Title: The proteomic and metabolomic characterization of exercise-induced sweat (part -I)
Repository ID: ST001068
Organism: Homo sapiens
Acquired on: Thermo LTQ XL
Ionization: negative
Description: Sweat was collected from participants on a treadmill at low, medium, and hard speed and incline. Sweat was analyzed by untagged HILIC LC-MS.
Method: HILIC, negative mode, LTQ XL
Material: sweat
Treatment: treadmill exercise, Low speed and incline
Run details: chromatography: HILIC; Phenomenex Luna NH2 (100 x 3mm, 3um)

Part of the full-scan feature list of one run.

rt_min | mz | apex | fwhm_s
0.03 | 186.813 | 2.7e4 | 2
0.11 | 193.054 | 3.3e4 | 5
0.16 | 100.961 | 4.3e4 | 28
0.16 | 129.056 | 3.4e4 | 2
0.22 | 166.015 | 2.9e4 | 2
0.28 | 129.056 | 3.5e4 | 2
0.32 | 186.789 | 2.6e4 | 3
0.33 | 129.056 | 3.5e4 | 1
0.36 | 128.960 | 4.4e4 | 8
0.36 | 129.056 | 3.1e4 | 2
0.38 | 193.054 | 3.5e4 | 21
0.42 | 128.960 | 3.3e4 | 8
0.46 | 129.056 | 3.4e4 | 11
0.55 | 188.987 | 4.7e4 | 2
0.55 | 321.211 | 5.4e4 | 1
0.56 | 293.180 | 2.5e5 | 2
0.57 | 265.149 | 1.2e6 | 2
0.57 | 279.164 | 6.4e4 | 1
0.57 | 247.042 | 8.0e4 | 2
0.57 | 193.054 | 5.7e4 | 4
0.57 | 187.042 | 1.8e6 | 3
0.57 | 257.071 | 1.2e5 | 2
0.57 | 128.960 | 3.2e4 | 4
0.58 | 186.046 | 4.5e5 | 2
0.60 | 325.185 | 2.4e5 | 2
0.60 | 339.201 | 1.0e5 | 2
0.60 | 311.169 | 3.1e5 | 2
0.60 | 186.808 | 3.0e4 | 2
0.61 | 297.154 | 1.3e5 | 2
0.62 | 100.961 | 2.8e4 | 2
0.62 | 391.234 | 1.4e5 | 2
0.63 | 381.208 | 4.2e4 | 1
0.64 | 129.056 | 3.8e4 | 4
0.66 | 223.799 | 6.0e4 | 1
0.66 | 132.869 | 6.2e4 | 1
0.66 | 134.866 | 5.6e4 | 1
0.67 | 316.251 | 8.1e4 | 1
0.67 | 179.058 | 6.2e4 | 3
0.67 | 146.966 | 1.6e5 | 3
0.68 | 115.004 | 3.2e4 | 1
